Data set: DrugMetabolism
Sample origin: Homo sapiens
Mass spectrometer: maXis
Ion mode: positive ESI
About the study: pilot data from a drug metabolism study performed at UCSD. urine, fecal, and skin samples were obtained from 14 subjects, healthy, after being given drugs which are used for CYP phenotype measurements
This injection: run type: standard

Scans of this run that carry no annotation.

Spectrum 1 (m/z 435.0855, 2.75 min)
m/z	187.0145	191.0283	205.0342	285.0680	297.1443	298.1588	314.9238	331.1288	332.1262	333.1184	352.1093	353.1129	354.1035	354.1248	355.1266	356.1289	413.9836	435.0835
height	4	4	5	8	5	5	5	70	6	4	5	11	6	8	100	20	6	86

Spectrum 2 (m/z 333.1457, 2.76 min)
m/z	105.0294	120.0800	149.0573	150.0623	150.0872	151.0939	152.0859	182.0625	183.0571	283.1196	298.1496	300.1648	316.1065	331.1308	333.1451
height	4	5	46	4	6	6	7	28	3	5	5	5	6	96	100

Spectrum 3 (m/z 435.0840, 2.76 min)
m/z	183.0422	220.9858	255.1422	285.0284	291.0411	292.3069	298.1497	312.9569	329.0302	331.1284	331.1527	332.1224	353.1042	355.1263	356.1298	393.0206	433.0427	435.0827
height	8	8	8	9	7	9	9	9	8	29	23	12	15	100	12	8	9	41

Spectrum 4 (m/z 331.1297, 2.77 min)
m/z	105.0290	149.0206	149.0564	150.0598	150.0946	152.0844	154.0006	168.1001	187.1144	251.0364	255.1315	258.1335	265.9789	272.1471	283.1309	298.1583	316.1049	331.1319
height	2	1	36	5	2	3	1	2	1	1	3	2	1	3	3	3	3	100

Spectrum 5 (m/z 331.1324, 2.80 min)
m/z	149.0572	150.0607	150.0883	166.1023	178.9983	231.0623	254.1354	272.1466	273.1602	282.1089	283.1250	285.0720	287.1821	298.1404	313.9942	316.1052	316.1418	331.1301
height	22	2	2	1	1	1	1	2	1	1	2	1	1	3	1	2	1	100

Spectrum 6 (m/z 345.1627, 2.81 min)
m/z	81.0634	105.0277	163.0741	164.0726	198.0540	228.0124	282.0802	283.0318	284.1880	285.1144	296.0549	296.1042	303.0216	308.1480	318.9249	343.1694	343.2659	345.1614
height	6	22	100	10	8	8	8	7	6	6	6	7	9	7	9	7	6	69

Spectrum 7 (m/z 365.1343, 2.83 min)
m/z	120.0774	122.0851	123.0597	150.0906	151.0923	152.0870	153.0923	167.0839	168.0994	182.0456	184.0961	198.0379	214.0541	215.0608	243.0999	270.1642	329.2048	365.1376
height	2	2	2	19	2	19	4	2	12	4	9	3	15	2	3	2	2	100

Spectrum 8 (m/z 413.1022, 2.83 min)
m/z	149.0560	150.0904	182.0601	183.0653	300.1669	331.1389	332.1406	333.1455	334.1485	335.1449	413.1016
height	4	4	26	4	4	3	5	100	16	5	6

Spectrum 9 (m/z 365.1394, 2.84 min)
m/z	120.0721	150.0898	151.0955	152.0874	153.0872	165.1070	168.1033	169.0585	182.0483	184.0914	195.0162	198.0435	214.0511	243.0991	265.1375	321.0554	363.2191	365.1373
height	1	6	1	11	1	1	4	1	1	2	1	2	6	2	1	1	1	100

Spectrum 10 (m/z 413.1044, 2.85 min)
m/z	149.0562	150.0642	150.9667	182.0642	183.0640	226.0204	246.0548	285.0570	300.1641	313.1934	318.0864	331.1420	333.1443	334.0984	334.1545	352.0176	360.7671	391.0266
height	11	10	9	32	7	11	7	7	9	7	9	9	100	7	29	14	9	9

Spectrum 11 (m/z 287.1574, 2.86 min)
m/z	87.0407	149.0968	165.0783	216.0186	226.9986	228.2312	242.9055	244.1418	247.0696	251.0751	257.1088	267.0542	272.0089	272.1330	272.1648	273.1311	273.1510	287.1584
height	1	4	2	3	2	2	2	2	2	2	4	1	2	11	6	2	1	100

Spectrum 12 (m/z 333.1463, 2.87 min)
m/z	120.0776	136.0736	149.0569	150.0894	151.0948	152.0871	153.0905	168.0958	169.1039	182.0625	183.0655	184.0585	284.1369	299.1629	300.1650	301.1673	331.1284	333.1462
height	4	4	5	13	5	13	1	2	1	35	4	3	1	2	11	1	6	100

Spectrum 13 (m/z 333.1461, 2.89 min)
m/z	120.0765	136.0725	149.0569	150.0890	151.0955	152.0873	168.0996	182.0619	183.0663	184.0598	285.1436	299.1609	300.1661	301.1752	331.1288	333.1463
height	3	1	3	8	4	10	5	26	2	2	1	1	8	1	2	100

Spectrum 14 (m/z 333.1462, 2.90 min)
m/z	120.0773	136.0715	149.0576	150.0615	150.0889	151.0977	152.0877	166.0310	168.1013	182.0618	183.0639	184.0625	299.1567	300.1660	331.1306	331.2032	333.1467
height	1	2	4	2	8	3	10	1	5	24	3	1	1	6	3	1	100

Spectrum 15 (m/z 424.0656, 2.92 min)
m/z	198.9986	267.0493	274.9773	281.0165	310.0536	327.0646	328.0742	329.0796	342.0917	343.0980	343.1825	344.1021	362.2215	364.0461	365.1532	367.0319	377.0112	424.0641
height	7	15	7	7	10	6	29	9	35	100	8	28	7	8	10	7	13	9

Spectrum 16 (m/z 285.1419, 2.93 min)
m/z	105.0330	118.0375	135.1191	149.0115	163.0686	166.0141	175.9967	191.0181	215.0226	240.1121	242.9486	269.1222	270.1595	285.1440
height	7	8	7	7	5	8	7	4	5	6	6	9	8	100

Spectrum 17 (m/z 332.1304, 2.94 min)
m/z	120.0784	136.0704	149.0565	150.0883	152.0891	166.0300	182.0626	230.2307	272.1413	279.0524	283.1209	283.9148	285.1451	298.1520	300.1678	316.1082	317.1068	330.1183
height	8	7	100	19	14	10	58	6	6	5	7	6	7	9	19	8	9	13

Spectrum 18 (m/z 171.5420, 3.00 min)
m/z	113.9532	122.0185	130.0123	131.0760	142.9467	144.0424	145.0513	148.0586	149.0325	163.0195	163.0387	163.1067	167.9503	169.0517
height	55	41	39	33	37	57	100	69	73	37	90	33	31	43

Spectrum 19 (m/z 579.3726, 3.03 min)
m/z	272.2000	273.2047	274.2188	338.1096	365.1307	367.1612	403.0416	411.0669	413.4327	415.0648	435.0897	436.5087	464.8149	482.0503	486.0080	487.5479	506.5098	506.5652
height	100	12	5	13	10	6	5	7	7	5	9	5	6	6	6	14	6	9

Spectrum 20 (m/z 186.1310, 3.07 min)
m/z	95.0103	105.9210	111.0394	112.0256	121.0740	123.1074	140.0605	145.1080	147.1162	154.9608	159.9667	163.0807	163.1135	163.9850	164.1154	181.1233	181.9473	184.0740
height	7	7	6	7	5	6	8	10	6	8	9	10	100	8	12	41	11	6

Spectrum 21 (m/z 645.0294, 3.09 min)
m/z	237.1447	301.0497	312.1261	314.0202	342.0872	343.0899	344.0878	358.9928	365.1210	365.1445	399.4885	439.9004	497.5202	533.0811	568.5344	622.0256	641.4986	645.0305
height	24	27	20	22	100	25	23	27	20	20	23	22	26	22	21	21	44	32

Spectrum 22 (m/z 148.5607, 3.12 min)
m/z	101.9787	105.0304	107.0162	130.0077	132.0944
height	21	100	24	18	20

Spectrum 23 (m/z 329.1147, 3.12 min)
m/z	149.0565	206.0667	252.1193	268.1327	281.9304	282.0695	283.9203	298.1168	299.0627	299.1289	307.2085	313.1431	314.0680	314.0927	314.1386	315.0958	327.2513	329.1162
height	35	7	12	7	5	6	5	36	7	12	6	8	7	24	7	10	5	100

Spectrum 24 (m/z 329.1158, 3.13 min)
m/z	149.0563	219.0524	231.0912	239.1187	267.0590	271.0735	288.0843	297.1450	298.1207	299.0674	299.1283	300.0681	304.8428	307.2074	313.1415	314.0891	315.1023	329.1146
height	24	4	3	5	5	6	5	3	13	4	3	4	4	3	9	13	3	100

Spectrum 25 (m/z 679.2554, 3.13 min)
m/z	180.9992	337.1079	338.1125	365.1345	366.1375	622.0328
height	3	49	11	100	26	4

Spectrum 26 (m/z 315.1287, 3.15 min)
m/z	105.0287	149.0570	150.0618
height	10	100	11

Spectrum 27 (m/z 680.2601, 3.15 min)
m/z	337.1056	338.1095	365.1363	366.1388	367.1509	405.0222	469.0662
height	27	7	100	19	3	3	3

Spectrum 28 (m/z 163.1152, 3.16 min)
m/z	100.0098	105.0296	107.0437	117.0598	118.9992	127.0917	137.0522	138.0558	139.9039	140.0601	143.0253	145.0149	149.0626	149.9729	150.0680	151.0631	160.0721	163.1121
height	29	75	21	25	23	30	50	26	24	38	24	33	28	28	33	57	22	100

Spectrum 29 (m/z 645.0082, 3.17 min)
m/z	99.0402	149.0525	227.0724	315.1077	334.0997	337.1065	363.9649	368.1973	399.9522	439.9469	454.4424	484.4370	501.0193	501.9146	512.0459	564.0771	642.3080	645.0092
height	25	47	38	29	100	56	38	26	29	27	27	29	29	26	27	31	36	53

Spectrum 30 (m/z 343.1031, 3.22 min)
m/z	105.0275	149.0562	152.0085	163.0717	164.0730	183.8681	205.0321	209.0658	215.0255	226.9083	246.9666	263.1393	267.1026	281.0326	293.0616	303.0429	328.0740	331.2123
height	14	10	7	100	11	7	6	7	7	6	6	8	7	9	6	11	6	9
